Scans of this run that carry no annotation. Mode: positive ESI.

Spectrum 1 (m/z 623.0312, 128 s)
331.9531 136
393.9711 235
413.9776 155
415.9720 139
455.9885 200
475.9952 238
477.9907 387
540.0067 999
558.0172 339
623.0334 899

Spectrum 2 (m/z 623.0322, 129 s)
393.9713 253
413.9750 156
415.9716 136
455.9875 222
475.9930 231
477.9886 339
540.0046 999
541.0099 123
558.0154 353
623.0287 870

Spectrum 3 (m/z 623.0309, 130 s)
393.9736 217
413.9776 131
415.9756 123
455.9887 222
475.9959 245
477.9909 390
540.0078 999
541.0085 114
558.0193 326
623.0330 853

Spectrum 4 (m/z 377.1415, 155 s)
155.0684 93
179.0280 97
241.0503 113
241.1031 115
261.1272 162
319.1377 999
320.1372 191
321.1395 86
344.1493 116
377.1450 926

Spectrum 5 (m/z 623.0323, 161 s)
331.9552 149
393.9705 294
413.9780 172
415.9738 145
455.9870 230
475.9948 246
477.9896 408
540.0073 999
558.0178 348
623.0331 940

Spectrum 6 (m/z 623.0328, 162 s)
331.9534 162
393.9688 263
413.9783 161
415.9736 140
455.9882 238
475.9932 237
477.9895 450
540.0054 999
558.0171 351
623.0327 878

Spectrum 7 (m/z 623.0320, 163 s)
331.9539 119
393.9698 222
413.9775 118
415.9720 140
455.9872 202
475.9942 245
477.9879 352
540.0051 999
558.0160 313
623.0311 859

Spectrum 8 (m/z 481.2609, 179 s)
167.1060 72
175.0791 92
239.0896 80
281.0985 74
359.2036 76
392.1653 77
461.2247 76
466.2111 84
479.2229 80
481.2629 999

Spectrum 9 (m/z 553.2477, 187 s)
213.0878 22
265.1082 18
281.1356 23
311.1551 20
339.1510 17
437.2377 46
495.2430 267
496.2443 64
551.2737 24
553.2451 999

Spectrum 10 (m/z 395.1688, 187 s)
173.0942 115
189.0950 115
201.0963 115
211.1010 126
271.1328 110
349.1660 110
377.1598 144
379.1786 113
393.1678 193
395.1672 999

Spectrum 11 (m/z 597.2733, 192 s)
155.0686 38
307.1404 42
311.1421 36
339.1439 35
392.2195 37
395.1754 44
539.2652 362
540.2683 63
582.3790 35
597.2719 999

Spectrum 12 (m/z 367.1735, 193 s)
145.1031 209
147.0778 180
159.0806 271
177.1259 154
181.0865 200
217.0873 142
233.1173 209
365.1548 368
365.1915 353
367.1712 999

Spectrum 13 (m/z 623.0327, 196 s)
393.9705 240
413.9765 149
415.9729 188
455.9879 207
475.9925 231
477.9904 360
540.0060 999
541.0100 140
558.0162 302
623.0317 855

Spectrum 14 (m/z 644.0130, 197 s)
177.0542 64
350.1569 64
351.1637 96
389.1917 90
583.2921 92
584.2975 78
625.3284 66
641.2973 999
642.3049 404
644.0110 115

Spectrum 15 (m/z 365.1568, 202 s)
165.0862 114
173.1025 114
189.1289 144
213.1205 113
303.1572 207
321.1669 197
322.1670 143
347.1784 173
363.1433 176
365.1544 999

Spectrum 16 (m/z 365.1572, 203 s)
149.0987 207
155.0840 180
175.1096 233
190.1225 183
321.1662 389
349.1296 182
349.1597 329
363.1379 270
363.1713 261
365.1549 999

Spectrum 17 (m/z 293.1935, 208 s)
137.0970 75
193.0777 97
194.0823 111
212.0951 176
230.1056 990
248.1170 999
249.1175 144
257.1162 247
275.1271 89
283.1732 79

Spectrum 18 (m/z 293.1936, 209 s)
207.0873 76
212.0947 124
230.1060 871
231.1073 127
231.1328 82
248.1167 999
249.1185 103
250.1326 61
253.1239 56
257.1165 342

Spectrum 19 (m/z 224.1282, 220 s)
109.0664 70
120.0288 69
131.0865 111
147.1191 92
149.0858 76
150.0916 207
152.1051 212
194.0783 122
195.0864 216
224.1263 999

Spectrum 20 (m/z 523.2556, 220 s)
117.0690 150
188.1516 127
199.1109 153
205.1257 129
505.2482 210
506.2542 136
507.2538 226
521.2326 346
521.2806 292
523.2523 999

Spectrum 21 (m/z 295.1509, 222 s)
121.0694 131
133.1023 192
135.0842 169
157.1020 197
171.1128 146
185.0537 146
258.1849 172
279.1609 160
293.1374 131
295.1515 999

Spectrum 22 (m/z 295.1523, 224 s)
107.0874 169
123.0816 132
133.0980 135
136.0757 138
142.0826 106
145.1024 162
173.0949 172
193.0365 129
193.0885 149
295.1494 999

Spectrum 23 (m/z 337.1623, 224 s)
119.0882 198
185.1284 150
205.0870 141
213.1641 160
215.1316 158
224.1267 143
275.1618 150
277.1374 140
335.1404 273
337.1597 999

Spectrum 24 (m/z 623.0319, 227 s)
331.9551 122
393.9717 222
413.9769 145
415.9732 167
455.9882 175
475.9946 218
477.9906 399
540.0076 999
558.0184 343
623.0334 876

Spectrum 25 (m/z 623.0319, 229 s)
331.9540 138
393.9708 251
413.9762 173
415.9724 132
455.9855 226
475.9937 244
477.9879 366
540.0056 999
558.0161 379
623.0305 918

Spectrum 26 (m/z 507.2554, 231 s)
99.0475 152
107.0844 178
187.1103 162
187.1450 130
221.1519 136
335.1827 181
489.2489 149
505.2464 262
505.3052 179
507.2501 999

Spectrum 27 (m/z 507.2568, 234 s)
119.0832 171
145.0962 137
159.1158 185
185.1304 194
189.0931 159
247.1270 157
489.2426 243
491.2244 139
505.2458 324
507.2551 999

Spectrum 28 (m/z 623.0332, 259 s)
393.9693 232
413.9753 181
415.9721 152
455.9858 221
475.9908 267
477.9871 398
540.0037 999
541.0054 124
558.0146 327
623.0299 854

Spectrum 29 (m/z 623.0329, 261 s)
331.9562 150
393.9730 220
413.9793 152
415.9735 141
455.9892 215
475.9950 230
477.9919 381
540.0095 999
558.0210 333
623.0345 834

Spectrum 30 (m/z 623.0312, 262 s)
331.9538 169
393.9707 262
413.9766 174
415.9732 138
455.9861 213
475.9923 237
477.9899 419
540.0065 999
558.0171 390
623.0320 918

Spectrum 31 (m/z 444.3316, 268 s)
135.0811 110
145.1044 116
183.1224 99
185.1324 101
187.1133 113
193.1216 83
199.1107 112
201.1664 111
236.1489 121
444.3343 999

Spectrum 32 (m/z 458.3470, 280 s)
147.1156 45
161.0954 43
173.1321 47
177.0934 47
185.1305 66
189.1669 48
215.1467 50
236.1478 71
442.3549 56
458.3467 999

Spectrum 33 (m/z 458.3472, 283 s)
145.1012 78
157.1007 85
159.1139 92
171.1190 78
183.1166 84
185.1320 132
199.1459 86
236.1346 82
236.1491 109
458.3488 999

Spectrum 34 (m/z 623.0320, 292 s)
331.9530 134
393.9688 255
413.9753 172
415.9719 153
455.9852 213
475.9926 239
477.9889 422
540.0050 999
558.0164 320
623.0308 877

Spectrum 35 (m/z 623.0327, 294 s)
331.9544 145
393.9718 240
413.9783 160
415.9741 158
455.9879 195
475.9937 237
477.9906 385
540.0076 999
558.0192 337
623.0325 884

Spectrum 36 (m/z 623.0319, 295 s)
393.9728 198
413.9769 124
415.9737 145
455.9892 170
475.9959 208
477.9910 384
540.0078 999
541.0115 119
558.0188 302
623.0347 954

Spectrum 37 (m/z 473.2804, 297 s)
107.0846 501
109.0641 449
109.1031 418
133.0967 454
149.1298 471
157.0980 535
173.0948 561
189.1289 438
275.1092 688
473.2767 999

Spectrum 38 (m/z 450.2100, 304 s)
119.0875 230
147.1177 159
161.0978 161
171.0784 175
173.0925 169
188.1434 716
237.1631 183
330.1724 189
390.1902 999
450.2073 878

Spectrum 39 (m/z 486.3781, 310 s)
107.0866 91
121.1009 90
147.1160 85
149.0951 86
159.1146 90
173.1299 157
189.1238 89
201.1644 84
236.1481 112
486.3789 999

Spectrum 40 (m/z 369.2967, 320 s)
105.0696 69
107.0843 99
121.0646 105
135.0802 130
137.0992 66
152.0732 78
156.0919 71
169.1004 75
217.1386 76
369.2986 999

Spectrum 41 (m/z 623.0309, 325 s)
393.9699 256
413.9774 153
415.9714 145
455.9860 217
475.9930 239
477.9880 367
540.0051 999
558.0163 325
562.2606 162
623.0316 873

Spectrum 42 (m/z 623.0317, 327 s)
331.9548 128
393.9712 242
413.9767 148
415.9727 164
455.9864 231
475.9927 257
477.9889 432
540.0062 999
558.0168 392
623.0320 897

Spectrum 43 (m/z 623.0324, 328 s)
393.9704 208
413.9778 153
415.9730 147
455.9863 236
475.9919 215
477.9890 376
540.0053 999
541.0078 137
558.0168 325
623.0312 855

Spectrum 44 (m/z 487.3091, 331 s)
157.1039 724
161.1294 702
175.1126 656
189.0910 999
201.1625 742
203.1082 734
203.1798 726
215.1788 719
219.1768 855
423.2864 709

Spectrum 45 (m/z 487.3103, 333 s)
109.1049 720
119.0864 726
133.1014 808
145.1024 689
147.1174 699
173.1330 999
175.1155 866
217.1551 689
445.2778 668
485.3264 839

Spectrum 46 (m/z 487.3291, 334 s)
109.0646 244
121.1017 218
133.1015 218
173.1311 362
175.1468 197
177.1609 183
187.1151 221
187.1479 195
203.1396 261
487.3240 999

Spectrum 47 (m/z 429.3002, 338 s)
145.1010 167
173.0969 941
174.0982 129
191.1070 999
192.1124 115
213.1287 115
226.1346 101
227.1428 130
267.1732 132
379.2606 116

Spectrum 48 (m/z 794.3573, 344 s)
292.2061 233
293.2090 77
352.2259 101
353.2346 64
554.2797 73
614.2877 73
674.3168 200
734.3372 538
735.3433 164
794.3595 999

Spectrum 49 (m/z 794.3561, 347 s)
109.1005 179
233.1090 108
287.1667 116
292.2068 355
331.2512 105
332.3163 204
494.2620 106
734.3448 316
735.3329 127
794.3607 999

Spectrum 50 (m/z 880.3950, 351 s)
184.0726 178
318.2235 173
378.2419 107
640.3110 70
700.3361 60
760.3468 141
761.3561 59
820.3726 322
821.3773 108
880.3943 999

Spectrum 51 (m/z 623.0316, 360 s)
331.9532 155
393.9699 244
415.9727 149
455.9869 220
475.9935 263
477.9912 371
540.0054 999
541.0062 131
558.0159 343
623.0312 959

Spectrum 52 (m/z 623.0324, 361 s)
393.9703 225
413.9787 160
415.9730 163
455.9868 242
475.9939 247
477.9887 472
540.0063 999
541.0087 106
558.0178 341
623.0317 865

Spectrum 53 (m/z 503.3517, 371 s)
109.1026 79
125.0593 100
161.1357 97
175.1509 96
177.1682 87
189.1630 155
199.1454 115
293.2266 99
501.3639 138
503.3574 999

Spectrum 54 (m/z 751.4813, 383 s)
131.0840 8
133.0949 9
149.0814 10
183.1163 8
201.1645 8
299.1991 11
583.2924 17
693.4832 30
749.4125 8
751.4865 999

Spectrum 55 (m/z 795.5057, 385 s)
133.0841 43
135.0777 40
157.1100 61
233.1090 43
261.1854 40
355.2648 77
737.4996 46
738.4893 48
793.4460 44
795.4979 999

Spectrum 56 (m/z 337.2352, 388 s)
119.0832 40
135.1153 56
147.1145 42
159.1205 48
163.1042 54
207.0997 999
208.1020 124
251.2127 65
278.2484 87
296.2632 211

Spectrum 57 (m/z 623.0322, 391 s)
393.9692 279
413.9746 176
415.9693 189
455.9840 209
475.9927 255
477.9872 389
540.0036 999
541.0063 141
558.0153 336
623.0295 929

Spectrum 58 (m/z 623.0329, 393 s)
331.9518 121
393.9696 239
413.9743 150
415.9727 153
455.9846 235
475.9917 263
477.9857 395
540.0029 999
558.0122 322
623.0281 889

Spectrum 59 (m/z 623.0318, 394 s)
331.9572 171
393.9726 265
413.9813 154
455.9909 220
475.9948 247
477.9918 346
540.0085 999
541.0142 135
558.0203 351
623.0357 801

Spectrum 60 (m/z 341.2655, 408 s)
97.0634 79
111.1203 80
121.1028 167
123.1165 153
138.0654 68
160.9583 67
209.2090 70
282.3127 106
339.1768 96
341.2639 999

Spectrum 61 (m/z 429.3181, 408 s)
97.1022 81
105.0693 78
131.0908 101
142.0753 97
143.0832 109
157.1040 120
193.0959 83
243.2062 76
409.3132 82
429.3183 999

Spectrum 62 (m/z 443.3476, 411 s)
95.0847 850
133.1013 854
135.1162 999
145.1024 673
149.1333 684
159.1160 745
175.1105 575
175.1464 588
185.1340 631
189.1622 797

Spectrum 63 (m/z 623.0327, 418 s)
393.9717 221
413.9777 135
415.9747 132
455.9898 175
475.9939 231
477.9912 395
540.0071 999
558.0170 301
607.2599 204
623.0328 852

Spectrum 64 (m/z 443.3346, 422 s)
109.1004 116
145.1011 111
147.1169 85
159.1158 97
161.1325 145
173.1295 86
185.1321 109
187.1497 83
189.1658 74
443.3349 999

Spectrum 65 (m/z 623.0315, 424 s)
393.9716 239
413.9746 171
415.9724 155
455.9900 239
475.9940 224
477.9881 385
540.0063 999
541.0098 134
558.0164 330
623.0311 802

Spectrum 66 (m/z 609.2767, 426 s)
485.2306 212
503.2406 574
504.2416 237
530.2557 999
531.2513 466
547.2314 296
558.2502 244
590.2697 283
607.2496 188
609.2693 752

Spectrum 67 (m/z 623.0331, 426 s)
331.9524 123
393.9705 157
413.9777 127
415.9742 163
455.9908 158
475.9953 225
477.9912 389
540.0075 999
558.0157 329
623.0370 918

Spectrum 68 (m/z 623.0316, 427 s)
393.9727 239
413.9753 149
415.9691 173
455.9867 218
475.9947 188
477.9875 388
540.0054 999
541.0074 102
558.0172 307
623.0317 883

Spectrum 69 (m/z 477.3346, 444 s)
95.0857 107
111.1173 98
138.0598 119
163.1475 108
166.0517 119
189.1655 99
355.2238 120
411.3245 85
413.3447 126
477.3292 999

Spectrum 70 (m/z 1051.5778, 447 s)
191.1022 42
501.3583 53
591.2586 112
592.2589 60
607.2520 63
609.2714 999
610.2759 373
611.2879 76
623.2460 75
639.4230 44

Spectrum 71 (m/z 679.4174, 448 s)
109.0985 119
184.0736 466
199.1228 130
251.1241 147
620.3630 107
677.3368 103
677.3950 111
677.4389 106
677.4989 143
679.4199 999

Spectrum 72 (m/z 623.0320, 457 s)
331.9549 108
393.9738 161
413.9754 183
415.9742 151
455.9905 163
475.9947 233
477.9912 449
540.0059 999
558.0170 326
623.0322 809

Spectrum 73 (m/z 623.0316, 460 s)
331.9542 157
393.9716 219
413.9767 157
415.9724 180
455.9855 203
475.9938 241
477.9886 475
540.0064 999
558.0157 330
623.0317 880

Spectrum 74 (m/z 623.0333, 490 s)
393.9700 263
413.9783 167
415.9730 158
455.9880 213
475.9951 220
477.9887 454
540.0071 982
541.0062 162
558.0175 315
623.0316 999

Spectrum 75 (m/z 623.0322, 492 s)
393.9701 259
413.9739 151
415.9704 181
455.9889 249
475.9931 257
477.9870 388
540.0057 991
541.0093 123
558.0173 313
623.0320 999

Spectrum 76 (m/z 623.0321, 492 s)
331.9532 112
393.9698 248
413.9766 152
415.9729 143
455.9884 179
475.9939 232
477.9879 338
540.0057 999
558.0138 405
623.0308 828

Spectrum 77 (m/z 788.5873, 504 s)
138.0926 150
182.1188 55
184.0734 999
210.1103 98
228.1236 196
273.2164 64
274.2502 83
290.2479 77
300.2906 157
308.2562 60

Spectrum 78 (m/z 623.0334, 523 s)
393.9718 248
413.9776 137
415.9716 169
455.9879 204
475.9961 225
477.9904 352
540.0075 999
541.0126 112
558.0171 325
623.0327 978

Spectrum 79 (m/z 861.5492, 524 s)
163.1122 152
208.2047 130
415.1757 999
416.1764 142
471.2352 851
472.2419 222
527.3001 678
528.3032 235
581.2362 198
861.5516 167

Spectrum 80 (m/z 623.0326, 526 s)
331.9525 133
393.9707 223
413.9777 116
415.9687 123
455.9868 189
475.9938 221
477.9890 374
540.0066 999
558.0184 301
623.0339 955

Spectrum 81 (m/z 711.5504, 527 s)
216.1378 122
244.1345 123
251.0893 147
262.1455 221
276.2668 128
290.1389 231
308.1498 999
309.1544 129
364.2069 92
610.4727 147

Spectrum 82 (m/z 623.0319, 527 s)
331.9544 138
393.9721 241
413.9778 174
415.9734 133
455.9869 213
475.9948 287
477.9886 450
540.0061 999
558.0170 362
623.0321 952

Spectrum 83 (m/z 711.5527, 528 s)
244.1337 149
259.2433 135
276.2682 310
290.1438 179
306.1331 166
308.1505 999
309.1504 179
326.1627 149
368.2080 145
610.4651 156

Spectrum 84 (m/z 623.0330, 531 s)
189.1633 180
393.9705 203
413.9763 165
415.9727 151
455.9861 155
475.9957 176
477.9882 363
540.0065 999
558.0157 368
623.0305 859

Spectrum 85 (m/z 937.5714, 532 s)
494.2324 246
553.2491 357
554.2522 668
555.2601 310
609.2703 262
640.2974 691
641.2689 317
920.5685 277
935.5498 262
937.5689 999

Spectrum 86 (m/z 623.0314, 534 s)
393.9713 249
413.9779 178
415.9710 170
455.9886 206
475.9945 264
477.9917 492
540.0058 980
541.0075 141
558.0164 377
623.0333 999

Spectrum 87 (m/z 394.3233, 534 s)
157.0990 301
173.0991 201
195.1155 173
196.1248 262
197.1387 181
209.1319 502
211.1485 179
249.1624 267
251.1801 999
252.1873 204

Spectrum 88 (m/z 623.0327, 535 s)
393.9711 229
413.9792 151
415.9728 135
429.3731 169
455.9888 165
475.9941 243
477.9901 362
540.0062 999
558.0154 336
623.0316 777

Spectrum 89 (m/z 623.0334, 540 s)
331.9527 131
393.9728 180
415.9714 139
455.9866 211
475.9940 237
477.9881 405
540.0071 999
541.0081 134
558.0187 322
623.0322 862

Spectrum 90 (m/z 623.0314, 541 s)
331.9509 140
393.9708 256
413.9774 168
415.9751 151
455.9906 173
475.9961 238
477.9900 430
540.0091 999
558.0189 335
623.0350 970

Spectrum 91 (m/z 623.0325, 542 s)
331.9547 139
393.9680 226
413.9799 123
415.9734 128
455.9860 205
475.9919 189
477.9874 327
540.0057 999
558.0189 272
623.0341 849

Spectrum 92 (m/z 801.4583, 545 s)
184.0725 999
189.1658 135
195.0025 174
233.1129 159
432.1567 139
472.1507 307
492.1781 995
493.1753 201
593.2740 332
801.4645 188

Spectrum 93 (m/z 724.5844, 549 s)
279.1339 249
335.1959 542
336.1994 193
353.2134 193
391.2553 485
409.2755 219
465.3334 999
466.3318 224
521.3943 300
679.5239 276

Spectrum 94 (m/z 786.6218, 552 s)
137.0616 122
165.0914 999
166.0924 151
203.1096 92
277.1814 420
278.1815 81
295.1933 124
429.3708 125
705.5440 448
706.5485 230

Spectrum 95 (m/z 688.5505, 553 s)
111.0446 57
163.1108 87
181.1221 999
182.1256 138
183.1390 60
231.1024 61
301.1795 268
302.1829 59
319.1898 61
607.4708 45

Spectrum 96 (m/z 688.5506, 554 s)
111.0437 106
163.1123 95
181.1222 999
182.1260 111
183.1382 86
231.1015 54
273.1851 53
301.1804 422
302.1844 84
319.1914 86

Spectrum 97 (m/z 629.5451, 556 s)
149.1302 106
233.2255 112
251.2347 269
303.1875 144
326.2689 871
327.2749 291
344.2795 135
370.2316 999
437.3389 276
438.3510 167

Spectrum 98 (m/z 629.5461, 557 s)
209.1157 217
213.0788 153
326.2686 172
327.2786 113
337.2273 68
370.2255 71
437.3437 851
438.3433 999
439.3516 148
541.4163 81

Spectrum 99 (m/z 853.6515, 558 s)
288.1585 117
306.1722 164
316.1555 99
334.1655 748
335.1761 196
352.1738 999
353.1806 211
389.2092 100
464.3008 155
853.6536 230

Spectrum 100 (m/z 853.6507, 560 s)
242.1595 211
288.1668 245
306.1715 256
316.1536 189
334.1661 999
335.1672 317
352.1764 969
353.1800 386
366.2318 135
853.6492 199

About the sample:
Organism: Atta texana
MS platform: maXis
Sample: material: ant trash material; setting: trash location TT; method: C18 reversed phase LC, maXis Q-TOF, ESI positive; extract: dichloromethane-methanol (2:1)
Title: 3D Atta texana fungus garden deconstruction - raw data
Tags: Atta texana, Fungus-growing Atta texana
